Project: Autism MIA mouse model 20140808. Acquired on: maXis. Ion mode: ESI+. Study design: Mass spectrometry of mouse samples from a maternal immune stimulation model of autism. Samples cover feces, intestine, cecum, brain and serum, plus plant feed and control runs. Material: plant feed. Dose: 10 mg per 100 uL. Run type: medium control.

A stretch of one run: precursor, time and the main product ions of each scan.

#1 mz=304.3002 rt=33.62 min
mz,intensity
95.0903,19
130.0498,21
212.2421,34
216.1386,18
219.9665,18
249.0394,16
268.1594,21
272.1476,20
273.0983,17
280.0460,17
284.0710,19
287.2410,17
293.7018,18
304.3009,100

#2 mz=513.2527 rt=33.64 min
mz,intensity
137.0621,30
137.1436,31
159.1133,32
246.0761,30
289.1523,37
316.9940,37
409.6885,33
455.8391,31
458.1180,33
462.7314,41
484.4671,33
496.7713,33
510.3595,100
511.7509,37

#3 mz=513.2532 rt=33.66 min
mz,intensity
84.9164,46
145.0233,45
184.0763,100
209.1589,52
251.1637,60
337.1858,50
363.2661,66
378.2354,57
381.2469,54
389.7403,50
392.2180,46
449.1460,45
489.1715,50
510.3493,61

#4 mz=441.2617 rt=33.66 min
mz,intensity
149.1365,29
151.1520,23
207.0987,23
279.2313,24
376.2769,22
380.7112,28
398.7164,25
407.1523,22
415.0968,26
418.0195,25
419.3300,29
420.2998,23
438.2966,25
441.2596,100

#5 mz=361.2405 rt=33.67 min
mz,intensity
100.9379,35
140.0636,39
143.9457,39
157.0976,40
197.1293,87
250.1299,34
293.1331,51
299.2051,36
302.1539,35
316.1200,38
319.2196,51
337.0287,38
350.2608,39
361.2454,100

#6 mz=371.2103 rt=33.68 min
mz,intensity
123.0782,64
166.1334,72
172.7950,57
210.9113,61
217.1614,56
229.0706,60
239.0753,64
279.2334,100
317.1792,86
341.2363,56
353.2634,57
359.7829,58
359.8810,60
369.1998,58

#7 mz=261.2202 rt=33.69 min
mz,intensity
173.0121,67
180.0943,93
200.0104,72
202.0464,71
202.1171,76
215.0038,88
218.9265,95
226.1629,100
229.8057,64
233.1312,76
239.0414,79
241.1052,71
242.1290,69
246.9847,59

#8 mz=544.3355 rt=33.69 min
mz,intensity
180.0356,50
267.3328,47
319.2252,69
376.2149,51
398.7639,47
480.9822,50
492.2421,49
498.4938,89
507.4990,88
508.0209,53
519.0202,58
523.2064,52
527.7703,52
544.3347,100

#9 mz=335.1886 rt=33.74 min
mz,intensity
105.9340,13
158.9779,11
172.9951,11
175.0220,11
194.9073,14
223.0839,14
240.0976,12
279.2354,13
290.7136,11
299.1295,12
314.1499,15
315.9645,11
317.1820,34
335.1882,100

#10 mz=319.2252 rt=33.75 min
mz,intensity
110.9752,2
301.2144,37
302.2186,6
319.2250,100

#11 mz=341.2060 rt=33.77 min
mz,intensity
95.0904,6
145.1054,7
146.9923,6
163.1299,6
184.0692,6
231.1042,7
280.1095,8
289.2065,6
293.1740,6
312.1578,6
323.1975,13
324.2485,6
339.1946,11
341.2062,100

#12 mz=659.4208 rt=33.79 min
mz,intensity
103.0712,25
109.0996,27
124.9921,24
289.0779,26
319.2248,36
335.1936,40
341.2073,51
353.1978,29
361.2386,32
364.1821,37
448.7205,23
510.2763,24
619.4246,24
659.4272,100

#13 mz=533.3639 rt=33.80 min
mz,intensity
104.1087,5
110.0720,4
184.0733,7
276.1459,4
291.1922,4
298.1948,5
319.2256,6
322.2177,4
337.2044,4
368.1730,5
483.1595,4
512.3680,4
530.4199,5
533.3657,100

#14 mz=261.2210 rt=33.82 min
mz,intensity
98.0830,68
135.1133,74
143.0072,72
143.0905,68
163.0793,54
185.1196,100
195.0657,75
198.9292,62
212.8862,60
223.0959,68
229.1342,60
230.1506,60
241.0819,69
258.9418,61

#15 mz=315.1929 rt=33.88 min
mz,intensity
131.0873,19
142.8977,21
172.0822,20
181.1343,21
208.8800,21
241.1156,22
248.0137,25
255.1247,20
268.1629,24
279.2370,31
289.1253,21
295.2380,23
313.2270,20
315.1933,100

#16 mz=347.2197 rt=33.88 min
mz,intensity
115.0772,19
145.1030,26
147.1153,18
196.0641,20
215.1469,24
235.0668,22
237.1573,22
245.1909,18
289.2031,21
305.2032,24
319.2148,22
324.7107,24
344.1977,21
347.2182,100

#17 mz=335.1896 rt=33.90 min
mz,intensity
112.9961,11
123.1158,14
128.9883,11
139.0040,10
153.0506,10
165.0254,10
205.0146,10
239.1401,10
267.1763,10
291.1852,10
305.1867,10
317.1791,47
333.2036,15
335.1881,100

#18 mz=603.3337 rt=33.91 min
mz,intensity
307.0930,18
319.2077,24
320.1941,23
335.1900,18
337.2063,20
393.2232,14
423.2741,29
441.2831,19
442.2833,20
539.3118,35
555.2818,41
601.3235,31
601.3403,21
603.3348,100

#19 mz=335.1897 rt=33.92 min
mz,intensity
49.0445,32
109.0996,32
137.0299,35
147.1298,32
179.0020,28
193.1591,29
246.2385,29
250.0923,34
263.2310,67
266.1442,38
291.2260,29
315.1696,46
317.1759,57
335.1911,100

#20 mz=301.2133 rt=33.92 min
mz,intensity
131.0863,25
142.9810,25
146.9779,26
189.1116,30
233.1132,27
243.1025,31
258.1357,26
277.9733,39
278.1422,100
280.7224,39
289.1457,39
293.0515,34
297.1309,35
299.1585,97

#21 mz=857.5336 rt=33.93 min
mz,intensity
173.0070,20
184.0989,14
279.2299,25
295.0582,18
341.2069,15
518.9664,15
539.3156,100
540.3232,48
553.2662,20
561.2946,14
853.5205,15
854.5293,14
855.5226,17
857.5347,63

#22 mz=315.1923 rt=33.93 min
mz,intensity
107.0546,51
110.9752,59
136.9481,48
161.1343,55
171.0661,47
178.1726,51
187.1202,48
205.1627,53
214.0077,65
230.0925,44
237.1910,46
248.7510,60
279.2257,78
315.1918,100

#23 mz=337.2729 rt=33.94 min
mz,intensity
110.9710,16
125.0277,15
132.9946,18
154.1920,17
163.1706,16
233.8061,19
234.8992,17
238.1016,15
317.1843,37
318.7176,15
322.9463,15
335.1840,100
335.2169,84
337.2718,43

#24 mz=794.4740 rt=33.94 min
mz,intensity
278.1425,14
287.1504,10
359.6815,10
393.2553,10
421.3119,10
502.3280,26
536.3113,100
536.8092,70
537.3149,20
537.8169,16
555.2912,14
633.5020,12
792.5217,10
794.4797,14

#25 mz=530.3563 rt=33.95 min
mz,intensity
137.1367,50
260.2651,45
317.1855,48
321.2211,48
337.2766,54
359.2139,47
366.2215,48
387.7328,48
436.2241,62
469.3353,51
471.2848,61
528.3239,100
528.4182,68
530.3556,76

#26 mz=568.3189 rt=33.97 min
mz,intensity
121.1004,23
156.0350,22
245.0352,20
258.0974,20
271.1023,22
276.0465,21
297.2044,22
389.7484,22
478.2855,39
479.2921,23
483.2861,22
565.0568,21
565.2968,22
568.3172,100

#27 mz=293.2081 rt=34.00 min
mz,intensity
127.0754,33
148.0480,42
163.1118,35
180.0946,34
181.1263,33
182.1261,36
184.0746,33
212.9138,35
229.0589,34
257.1270,33
271.1613,38
277.2112,33
291.1897,85
293.2085,100

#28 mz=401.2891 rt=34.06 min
mz,intensity
151.1520,35
184.0760,39
206.0439,36
218.1563,34
239.2341,100
243.0931,33
296.0895,36
322.8282,47
337.2247,40
348.1721,31
355.1578,32
357.1985,34
379.1761,31
399.1812,54

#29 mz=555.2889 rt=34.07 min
mz,intensity
136.9318,46
140.0753,57
308.1925,52
319.1949,46
407.2446,52
414.0399,46
422.3493,46
467.4412,54
475.3609,49
490.7961,52
517.7617,47
553.3019,90
553.4625,54
555.2947,100

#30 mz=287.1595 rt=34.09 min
mz,intensity
50.0582,34
103.0551,25
169.1051,25
187.0467,26
206.1382,25
214.1183,33
222.9151,27
223.1107,26
231.1103,27
253.9158,29
261.0358,24
270.1894,27
277.0805,31
287.1586,100
